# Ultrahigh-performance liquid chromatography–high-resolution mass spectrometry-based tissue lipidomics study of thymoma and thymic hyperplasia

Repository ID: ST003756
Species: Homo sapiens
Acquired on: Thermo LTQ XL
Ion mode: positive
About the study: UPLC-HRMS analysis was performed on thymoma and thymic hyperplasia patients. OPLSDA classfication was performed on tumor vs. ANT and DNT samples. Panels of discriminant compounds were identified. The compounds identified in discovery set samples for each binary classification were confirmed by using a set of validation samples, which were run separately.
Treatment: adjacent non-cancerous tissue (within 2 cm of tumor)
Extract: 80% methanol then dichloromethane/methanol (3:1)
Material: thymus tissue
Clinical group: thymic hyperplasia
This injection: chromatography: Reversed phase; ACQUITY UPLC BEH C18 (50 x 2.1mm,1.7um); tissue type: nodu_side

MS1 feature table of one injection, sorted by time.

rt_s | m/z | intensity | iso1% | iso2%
432 | 758.156 | 2.0e4 | - | -
432 | 1148.838 | 1.9e4 | - | -
432 | 796.521 | 1.8e4 | 75 | -
432 | 759.095 | 1.7e4 | 160 | -
432 | 759.862 | 1.7e4 | 75 | -
432 | 759.242 | 1.6e4 | - | -
432 | 752.540 | 1.3e4 | - | -
432 | 761.035 | 1.2e4 | 68 | -
432 | 1149.347 | 1.2e4 | - | -
432 | 761.255 | 1.2e4 | - | -
432 | 761.021 | 1.1e4 | - | -
432 | 756.574 | 9.2e3 | - | -
433 | 758.872 | 3.1e4 | 64 | -
433 | 758.884 | 2.2e4 | 58 | -
433 | 760.695 | 1.9e4 | - | -
433 | 758.994 | 1.7e4 | 83 | -
433 | 759.252 | 1.7e4 | 111 | -
433 | 758.970 | 1.7e4 | 87 | -
433 | 1173.329 | 1.6e4 | - | -
433 | 794.778 | 1.6e4 | - | -
433 | 758.052 | 1.5e4 | - | -
433 | 759.122 | 1.4e4 | - | -
433 | 758.022 | 1.3e4 | - | -
433 | 846.540 | 1.3e4 | - | -
433 | 761.129 | 1.3e4 | - | -
433 | 759.916 | 1.2e4 | - | -
433 | 760.292 | 1.1e4 | - | -
434 | 758.487 | 9.3e4 | - | -
434 | 758.777 | 3.8e4 | 65 | -
434 | 759.715 | 3.5e4 | 54 | -
434 | 758.811 | 2.9e4 | - | -
434 | 759.424 | 2.9e4 | 76 | -
434 | 758.321 | 2.9e4 | 50 | -
434 | 758.293 | 2.9e4 | 128 | -
434 | 758.337 | 2.8e4 | 98 | -
434 | 198.703 | 2.0e4 | - | -
434 | 758.188 | 2.0e4 | - | -
434 | 429.271 | 1.9e4 | - | -
434 | 758.132 | 1.6e4 | - | -
434 | 965.853 | 1.6e4 | - | -
434 | 198.706 | 1.5e4 | - | -
434 | 1186.339 | 1.4e4 | - | -
434 | 759.993 | 1.3e4 | 78 | -
434 | 241.466 | 1.2e4 | - | -
434 | 190.146 | 1.1e4 | - | -
434 | 190.789 | 8.7e3 | - | -
435 | 758.448 | 7.4e4 | - | -
435 | 759.528 | 6.9e4 | - | -
435 | 784.626 | 6.3e4 | - | -
435 | 758.769 | 4.8e4 | - | -
435 | 198.697 | 2.0e4 | - | -
435 | 820.581 | 1.9e4 | 60 | -
435 | 794.048 | 1.8e4 | - | -
435 | 784.455 | 1.8e4 | - | -
435 | 759.207 | 1.4e4 | 72 | -
435 | 812.540 | 9.9e3 | - | -
435 | 761.821 | 9.1e3 | - | -
435 | 757.971 | 7.8e3 | - | -
435 | 198.709 | 7.5e3 | - | -
436 | 759.105 | 2.0e4 | 156 | -
436 | 759.408 | 2.0e4 | 97 | -
436 | 171.352 | 1.2e4 | - | -
436 | 760.417 | 9.9e3 | - | -
436 | 784.766 | 9.7e3 | - | -
436 | 784.400 | 9.2e3 | - | -
437 | 788.592 | 3.2e4 | - | -
437 | 761.596 | 3.1e4 | - | -
437 | 196.148 | 2.6e4 | - | -
437 | 758.857 | 2.4e4 | - | -
437 | 785.538 | 2.1e4 | 34 | -
437 | 785.510 | 2.0e4 | - | -
437 | 758.172 | 1.8e4 | - | -
437 | 192.855 | 1.7e4 | - | -
437 | 759.134 | 1.2e4 | - | -
437 | 1185.337 | 1.2e4 | 110 | -
437 | 785.497 | 8.8e3 | - | -
437 | 192.984 | 8.1e3 | - | -
437 | 315.388 | 8.0e3 | - | -
437 | 171.463 | 7.9e3 | - | -
437 | 700.571 | 4.0e4 | 47 | -
437 | 785.623 | 3.8e4 | 29 | -
437 | 785.638 | 2.0e4 | - | -
437 | 196.399 | 1.2e4 | - | -
437 | 783.067 | 9.9e3 | - | -
437 | 784.337 | 7.9e3 | - | -
438 | 759.616 | 3.8e4 | - | -
438 | 198.692 | 2.2e4 | - | -
438 | 900.549 | 9.9e3 | - | -
439 | 784.653 | 4.4e4 | 52 | -
439 | 784.515 | 4.2e4 | 42 | -
439 | 784.526 | 3.7e4 | - | -
439 | 784.471 | 2.1e4 | - | -
439 | 784.690 | 2.1e4 | - | -
439 | 784.487 | 1.8e4 | 54 | -
439 | 784.412 | 1.6e4 | 78 | -
440 | 690.505 | 2.3e4 | 47 | -
440 | 784.496 | 2.0e4 | - | -
440 | 198.695 | 1.9e4 | - | -
440 | 784.478 | 1.7e4 | - | -
440 | 785.669 | 1.6e4 | - | -
440 | 784.740 | 1.5e4 | - | -
440 | 766.553 | 1.4e4 | - | -
440 | 784.426 | 1.1e4 | 67 | -
441 | 785.555 | 5.4e4 | - | -
441 | 806.564 | 2.9e4 | 46 | -
441 | 196.812 | 2.7e4 | - | -
441 | 758.780 | 1.8e4 | - | -
441 | 564.533 | 9.1e3 | - | -
441 | 784.371 | 8.6e3 | - | -
443 | 705.640 | 1.2e4 | - | -
443 | 429.291 | 1.0e4 | - | -
443 | 282.279 | 8.5e3 | - | -
443 | 744.061 | 8.3e3 | - | -
444 | 758.522 | 3.2e4 | - | -
444 | 522.595 | 9.9e3 | - | -
444 | 176.400 | 8.3e3 | - | -
445 | 727.571 | 1.5e4 | 39 | -
445 | 775.551 | 1.2e4 | 47 | -
445 | 706.633 | 9.3e3 | - | -
446 | 100.512 | 7.6e4 | - | -
446 | 854.572 | 3.3e4 | 44 | 17
447 | 705.568 | 3.9e4 | - | -
447 | 759.545 | 2.7e4 | - | -
447 | 838.561 | 8.0e3 | - | -
448 | 632.523 | 5.5e4 | 41 | 11
448 | 748.584 | 1.5e4 | 57 | -
448 | 781.619 | 1.0e4 | 55 | -
448 | 705.668 | 9.8e3 | - | -
448 | 705.655 | 1.2e4 | - | -
448 | 794.756 | 7.6e3 | - | -
449 | 904.632 | 2.7e4 | - | -
449 | 705.536 | 1.2e4 | 52 | -
449 | 705.546 | 1.2e4 | 45 | -
449 | 628.536 | 1.0e4 | - | -
449 | 784.483 | 9.9e3 | - | -
449 | 810.629 | 9.1e3 | - | -
449 | 904.513 | 8.4e3 | - | -
449 | 705.680 | 8.3e3 | - | -
449 | 785.540 | 8.2e3 | - | -
450 | 887.561 | 3.0e4 | 68 | -
450 | 660.554 | 1.7e4 | 40 | -
450 | 612.590 | 1.0e4 | 51 | -
450 | 904.663 | 9.3e3 | 73 | -
451 | 909.542 | 1.5e4 | - | -
451 | 789.608 | 9.4e3 | - | -
451 | 226.150 | 7.5e3 | - | -
452 | 932.619 | 6.7e4 | 54 | 15
452 | 627.533 | 2.2e4 | - | -
452 | 930.603 | 1.5e4 | 54 | -
453 | 824.613 | 4.4e4 | 51 | 16
453 | 100.734 | 3.4e4 | - | -
453 | 957.523 | 2.2e4 | 45 | 18
454 | 860.613 | 1.9e4 | 53 | -
454 | 904.676 | 9.5e3 | - | -
455 | 524.502 | 3.3e4 | 26 | -
455 | 569.559 | 9.6e3 | 36 | -
455 | 910.544 | 8.7e3 | - | -
456 | 770.567 | 1.6e4 | 45 | -
457 | 118.086 | 8.2e4 | - | -
457 | 195.122 | 1.0e4 | - | -
458 | 766.572 | 3.5e4 | 46 | -
458 | 731.604 | 1.6e4 | 53 | -
458 | 540.533 | 9.0e3 | - | -
459 | 717.613 | 1.1e4 | - | -
459 | 717.623 | 7.4e3 | - | -
460 | 784.551 | 5.2e4 | 48 | -
460 | 717.560 | 1.3e4 | - | -
460 | 786.617 | 7.6e3 | - | -
461 | 784.642 | 1.9e4 | - | -
461 | 785.539 | 9.0e3 | - | -
462 | 196.810 | 1.7e4 | - | -
462 | 494.563 | 1.2e4 | 30 | -
463 | 792.550 | 1.9e4 | - | -
463 | 196.811 | 1.5e4 | - | -
463 | 785.659 | 1.0e4 | - | -
463 | 198.685 | 8.6e3 | - | -
464 | 784.622 | 3.7e4 | - | -
464 | 784.506 | 1.4e4 | - | -
464 | 784.691 | 9.7e3 | - | -
464 | 717.567 | 9.3e3 | - | -
464 | 784.470 | 8.5e3 | 61 | -
464 | 784.462 | 8.3e3 | 48 | -
464 | 784.485 | 7.9e3 | 66 | -
465 | 749.615 | 1.1e4 | 50 | -
466 | 784.558 | 3.5e4 | 51 | -
466 | 682.539 | 2.1e4 | 43 | -
467 | 766.557 | 4.9e4 | 40 | -
467 | 710.570 | 1.6e4 | 52 | -
467 | 196.812 | 1.2e4 | - | -
467 | 758.545 | 1.1e4 | - | -
467 | 810.572 | 9.2e3 | - | -
468 | 839.560 | 8.5e4 | - | -
468 | 1024.718 | 7.7e3 | - | -
469 | 132.101 | 9.0e4 | - | -
469 | 198.686 | 7.6e3 | - | -
470 | 692.557 | 7.6e4 | 29 | 6
471 | 633.602 | 2.2e4 | - | -
471 | 840.562 | 2.0e4 | - | -
471 | 144.101 | 9.8e3 | - | -
472 | 743.604 | 5.1e4 | 44 | 9
472 | 745.544 | 7.4e3 | - | -
473 | 132.101 | 8.6e4 | - | -
473 | 822.597 | 3.8e4 | 45 | -
473 | 908.619 | 1.8e4 | 48 | -
473 | 392.286 | 1.1e4 | - | -
474 | 610.199 | 1.1e4 | 32 | -
475 | 358.367 | 1.6e4 | - | -
475 | 330.336 | 1.5e4 | - | -
475 | 198.691 | 8.4e3 | - | -
475 | 610.159 | 7.6e3 | - | -
476 | 302.305 | 8.5e3 | - | -
477 | 750.542 | 3.6e4 | 46 | 12
477 | 638.213 | 2.5e4 | 53 | 31
477 | 430.407 | 9.6e3 | - | -
478 | 115.122 | 3.1e4 | - | -
478 | 562.529 | 2.3e4 | - | -
478 | 111.091 | 2.2e4 | - | -
479 | 614.176 | 3.2e4 | 27 | -
479 | 110.059 | 1.3e4 | - | -
479 | 196.811 | 1.2e4 | - | -
480 | 123.055 | 4.0e4 | - | -
480 | 607.587 | 2.6e4 | 39 | -
480 | 886.628 | 1.9e4 | 67 | 20
480 | 807.634 | 1.5e4 | 53 | -
480 | 634.605 | 1.0e4 | - | -
480 | 103.122 | 9.5e3 | - | -
480 | 776.556 | 7.4e3 | 41 | -
481 | 118.086 | 9.0e4 | - | -
481 | 719.576 | 3.3e4 | - | -
481 | 250.956 | 2.5e4 | - | -
481 | 267.982 | 9.0e3 | - | -
483 | 794.576 | 1.6e4 | 53 | -
483 | 544.455 | 8.3e3 | - | -
484 | 502.291 | 4.9e4 | 19 | -
484 | 116.106 | 9.1e3 | - | -
484 | 720.578 | 7.8e3 | - | -
485 | 837.616 | 3.1e4 | - | -
486 | 384.346 | 2.8e4 | - | -
486 | 815.560 | 1.2e4 | - | -
487 | 742.573 | 6.9e4 | 34 | -
487 | 783.571 | 4.7e4 | - | -
487 | 563.532 | 8.8e3 | - | -
488 | 391.283 | 5.8e4 | - | -
488 | 876.534 | 1.0e4 | - | -
488 | 198.689 | 8.6e3 | - | -
489 | 788.517 | 2.0e4 | - | -
489 | 794.641 | 1.3e4 | - | -
489 | 794.566 | 1.1e4 | 49 | -
489 | 789.570 | 1.0e4 | - | -
490 | 820.619 | 6.3e4 | 49 | 13
490 | 125.107 | 1.3e4 | - | -
490 | 660.638 | 1.2e4 | - | -
491 | 833.598 | 2.5e4 | - | -
491 | 588.544 | 1.8e4 | - | -
492 | 875.530 | 2.1e4 | - | -
492 | 530.346 | 8.8e3 | - | -
493 | 810.522 | 1.4e4 | 66 | -
494 | 788.507 | 1.9e4 | 47 | -
494 | 788.574 | 1.7e4 | 49 | -
494 | 772.542 | 1.2e4 | 61 | -
494 | 100.111 | 1.1e4 | - | -
495 | 522.522 | 1.8e4 | 30 | -
495 | 788.584 | 1.6e4 | 53 | -
496 | 516.424 | 8.0e3 | - | -
497 | 837.604 | 2.2e4 | - | -
497 | 834.642 | 1.3e4 | 49 | -
497 | 834.568 | 1.1e4 | 54 | 27
497 | 788.610 | 7.9e3 | 49 | -
498 | 724.526 | 4.6e4 | 36 | 9
498 | 772.552 | 1.5e4 | 37 | -
499 | 798.598 | 8.4e4 | 42 | 7
499 | 594.580 | 3.6e4 | 44 | 10
499 | 792.551 | 2.3e4 | 33 | -
499 | 860.612 | 1.4e4 | 52 | -
499 | 603.506 | 9.2e3 | - | -
499 | 772.531 | 8.0e3 | - | -
499 | 198.686 | 7.9e3 | - | -
500 | 118.086 | 8.5e4 | - | -
501 | 279.159 | 5.1e4 | - | -
501 | 768.553 | 4.4e4 | 51 | -
501 | 214.089 | 8.6e3 | - | -
502 | 604.579 | 1.6e4 | 46 | -
502 | 522.595 | 8.8e3 | - | -
502 | 603.496 | 8.3e3 | - | -
502 | 788.508 | 7.6e3 | - | -
503 | 268.300 | 2.9e4 | 15 | -
503 | 311.330 | 8.3e3 | - | -
505 | 708.488 | 1.9e4 | - | -
505 | 680.461 | 1.3e4 | - | -
505 | 807.614 | 1.0e4 | - | -
505 | 792.568 | 1.0e4 | - | -
506 | 736.542 | 8.9e4 | 38 | 10
506 | 754.536 | 3.8e4 | 65 | -
507 | 906.604 | 6.8e4 | 52 | -
508 | 837.617 | 7.3e4 | 24 | -
508 | 603.481 | 9.9e3 | - | -
508 | 744.636 | 9.6e3 | 37 | -
508 | 744.525 | 8.9e3 | - | -
508 | 744.652 | 8.6e3 | 49 | -
508 | 551.293 | 7.9e3 | - | -
508 | 836.633 | 9.9e3 | - | -
508 | 141.113 | 8.3e3 | - | -
509 | 582.507 | 1.9e4 | 42 | -
509 | 708.543 | 1.8e4 | - | -
509 | 764.572 | 1.5e4 | 46 | 56
509 | 770.640 | 1.4e4 | 46 | -
509 | 607.370 | 8.5e3 | - | -
509 | 680.452 | 8.1e3 | - | -
509 | 138.054 | 7.7e3 | - | -
510 | 478.291 | 4.9e4 | - | -
510 | 610.538 | 2.6e4 | 37 | -
510 | 139.122 | 8.1e3 | - | -
511 | 274.274 | 1.9e4 | - | -
511 | 700.527 | 1.9e4 | 50 | 14
511 | 686.570 | 1.5e4 | 49 | -
511 | 658.539 | 1.5e4 | 41 | -
511 | 745.620 | 9.8e3 | - | -
512 | 174.160 | 5.8e4 | - | -
512 | 744.560 | 2.7e4 | 46 | -
513 | 171.149 | 3.4e4 | - | -
513 | 196.809 | 1.2e4 | - | -
513 | 708.490 | 1.2e4 | - | -
513 | 551.300 | 7.5e3 | - | -
514 | 636.576 | 1.5e4 | 34 | -
514 | 479.294 | 9.8e3 | - | -
514 | 251.143 | 7.6e3 | - | -
515 | 130.158 | 1.9e4 | - | -
516 | 719.605 | 7.7e4 | 39 | 8
516 | 429.404 | 4.2e4 | - | -
516 | 436.341 | 2.9e4 | - | -
516 | 712.585 | 1.2e4 | 57 | -
516 | 684.554 | 1.0e4 | 56 | -
516 | 770.564 | 9.8e3 | - | -
517 | 311.013 | 5.4e4 | - | -
517 | 145.169 | 4.7e4 | - | -
517 | 113.107 | 4.6e4 | - | -
517 | 117.138 | 1.9e4 | - | -
518 | 608.523 | 3.9e4 | 26 | -
518 | 636.554 | 3.5e4 | 35 | -
518 | 116.143 | 2.9e4 | - | -
519 | 104.106 | 1.2e4 | - | -
520 | 838.557 | 8.9e4 | 39 | 8
520 | 726.544 | 6.0e4 | 42 | 10
520 | 521.509 | 8.0e3 | - | -
521 | 750.597 | 3.7e4 | 52 | 11
521 | 862.628 | 1.3e4 | 64 | 28
522 | 752.556 | 6.3e4 | 36 | 8
522 | 782.603 | 9.9e3 | - | -
523 | 520.507 | 2.0e4 | - | -
524 | 745.607 | 9.3e3 | - | -
524 | 822.540 | 7.8e3 | - | -
525 | 756.548 | 4.8e4 | - | -
525 | 850.535 | 1.7e4 | - | -
525 | 735.456 | 1.1e4 | - | -
525 | 746.058 | 7.5e3 | - | -
526 | 734.664 | 3.7e4 | - | -
526 | 734.680 | 3.2e4 | 37 | 21
526 | 734.816 | 1.4e4 | 95 | -
526 | 734.394 | 9.9e3 | 101 | -
526 | 1136.326 | 9.2e3 | 99 | -
526 | 778.571 | 7.8e3 | - | -
526 | 734.883 | 7.7e3 | 107 | -
527 | 734.502 | 5.7e4 | - | -
527 | 731.570 | 2.3e4 | 40 | 40
527 | 772.521 | 1.3e4 | - | -
527 | 756.562 | 1.1e4 | - | -
527 | 1111.842 | 8.8e3 | 111 | -
528 | 734.526 | 7.6e4 | 47 | 25
528 | 734.621 | 6.8e4 | 43 | -
528 | 734.658 | 4.6e4 | 34 | 14
528 | 734.643 | 4.6e4 | 42 | -
528 | 732.638 | 2.2e4 | - | -
528 | 796.618 | 1.5e4 | 48 | -
528 | 734.861 | 1.5e4 | - | -
528 | 731.659 | 1.5e4 | 46 | -
528 | 183.770 | 1.4e4 | - | -
528 | 732.652 | 1.2e4 | - | -
528 | 734.302 | 1.2e4 | 136 | -
528 | 735.381 | 9.4e3 | 140 | -
528 | 734.222 | 9.3e3 | - | -
528 | 731.682 | 9.0e3 | - | -
528 | 735.118 | 8.5e3 | - | -
528 | 851.537 | 8.4e3 | - | -
528 | 734.276 | 7.6e3 | - | -
528 | 734.937 | 7.4e3 | - | -
529 | 798.597 | 4.1e4 | 43 | -
529 | 757.552 | 2.0e4 | - | -
529 | 735.441 | 1.6e4 | - | -
529 | 183.895 | 1.6e4 | - | -
529 | 735.401 | 1.5e4 | - | -
529 | 734.318 | 1.3e4 | 111 | -
529 | 163.128 | 1.3e4 | - | -
529 | 735.389 | 1.3e4 | 102 | -
529 | 801.566 | 1.3e4 | - | -
529 | 163.239 | 1.2e4 | - | -
529 | 734.914 | 1.2e4 | - | -
529 | 735.290 | 9.0e3 | - | -
529 | 629.512 | 8.9e3 | - | -
529 | 735.143 | 8.4e3 | - | -
529 | 736.422 | 8.0e3 | - | -
